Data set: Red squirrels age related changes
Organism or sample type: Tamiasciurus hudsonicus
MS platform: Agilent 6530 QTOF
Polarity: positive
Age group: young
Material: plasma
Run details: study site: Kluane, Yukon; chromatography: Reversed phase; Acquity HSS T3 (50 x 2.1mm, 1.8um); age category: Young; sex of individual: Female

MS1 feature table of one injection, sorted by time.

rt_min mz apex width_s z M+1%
22.00 604.294 8.6e3 3 - -
22.00 546.797 6.2e3 3 - -
22.00 270.279 6.2e3 4 - -
22.00 558.295 5.7e3 4 - -
22.00 547.800 4.8e3 3 - -
22.00 487.322 4.7e3 5 - -
22.00 610.306 4.6e3 3 - -
22.00 573.305 4.4e3 4 2 69
22.00 605.290 3.8e3 4 - -
22.00 806.462 3.0e3 3 2 153
22.00 622.266 2.6e3 4 - -
22.01 289.633 1.1e4 4 2 37
22.01 548.799 9.6e3 4 - -
22.01 807.967 6.6e3 3 2 83
22.01 184.073 6.5e3 4 - -
22.01 287.134 5.6e3 4 - -
22.01 240.100 3.9e3 4 - -
22.01 271.658 3.9e3 4 - -
22.01 290.633 3.0e3 5 - -
22.01 832.969 2.9e3 3 1 61
22.02 810.976 7.9e3 3 2 94
22.02 813.985 6.0e3 3 - -
22.02 779.971 4.7e3 3 2 112
22.02 782.977 4.0e3 2 2 67
22.03 551.313 1.7e4 3 2 66
22.03 560.297 6.0e3 5 2 61
22.03 559.298 5.3e3 4 2 39
22.03 529.295 5.0e3 4 2 54
22.03 518.791 3.8e3 4 - -
22.04 997.622 7.5e3 3 1 53
22.04 563.312 6.2e3 3 2 75
22.04 963.640 5.2e3 2 - -
22.04 290.139 5.0e3 3 - -
22.04 532.807 4.4e3 2 - -
22.04 269.625 4.2e3 4 - -
22.04 791.968 3.9e3 3 2 87
22.04 373.402 3.6e3 3 - -
22.04 572.297 3.3e3 4 - -
22.04 823.477 3.3e3 2 - -
22.04 985.622 3.3e3 3 - -
22.04 826.482 2.9e3 3 - -
22.04 789.957 2.9e3 3 - -
22.04 959.607 2.6e3 2 - -
22.04 558.795 2.5e3 4 - -
22.05 300.634 8.1e3 3 2 41
22.05 501.289 7.7e3 3 - -
22.05 258.625 6.9e3 4 - -
22.05 530.292 6.7e3 2 2 56
22.05 299.634 4.5e3 4 - -
22.05 301.634 4.3e3 4 2 38
22.05 541.301 4.3e3 3 - -
22.05 499.287 3.2e3 3 - -
22.05 343.194 1.5e4 2 1 21
22.05 590.323 1.1e4 4 1 38
22.05 382.273 1.1e4 5 1 27
22.05 454.331 7.5e3 3 - -
22.05 287.236 6.3e3 4 1 22
22.05 303.647 4.0e3 3 - -
22.05 278.635 2.6e3 6 - -
22.06 270.624 1.2e4 3 2 30
22.06 531.341 4.5e3 4 - -
22.06 440.280 4.3e3 3 1 47
22.06 380.333 4.0e3 5 - -
22.06 476.312 3.2e3 2 - -
22.06 487.312 3.0e3 3 - -
22.06 195.121 2.9e3 4 - -
22.06 351.252 2.5e3 4 - -
22.07 323.223 1.5e4 2 - -
22.07 371.257 1.1e4 3 - -
22.07 491.314 3.2e3 3 - -
22.07 282.625 2.9e3 3 - -
22.08 186.981 9.4e3 13 1 13
22.08 375.253 9.1e3 5 1 30
22.08 101.965 3.9e3 6 - -
22.08 257.213 3.6e3 3 - -
22.08 491.308 3.4e3 5 - -
22.08 489.318 2.9e3 6 - -
22.09 145.954 1.1e4 13 1 11
22.09 508.339 1.1e4 4 - -
22.09 140.994 8.3e3 6 - -
22.09 398.362 7.7e3 3 - -
22.09 493.316 6.8e3 3 - -
22.09 309.226 4.2e3 3 - -
22.09 331.239 4.0e3 2 - -
22.09 239.151 3.5e3 5 - -
22.09 140.961 3.4e3 15 - -
22.09 335.253 3.0e3 3 - -
22.09 255.230 2.8e3 3 - -
22.09 246.185 2.6e3 3 - -
22.10 299.258 1.7e4 3 1 18
22.10 424.364 1.3e4 5 1 30
22.10 99.969 1.0e4 5 - -
22.10 407.336 8.5e3 5 1 22
22.10 459.311 8.2e3 3 - -
22.10 307.235 4.3e3 5 - -
22.10 142.988 3.6e3 14 - -
22.10 245.162 3.6e3 3 - -
22.10 535.325 3.0e3 4 - -
22.10 189.619 2.8e3 2 - -
22.11 287.634 1.3e4 3 2 28
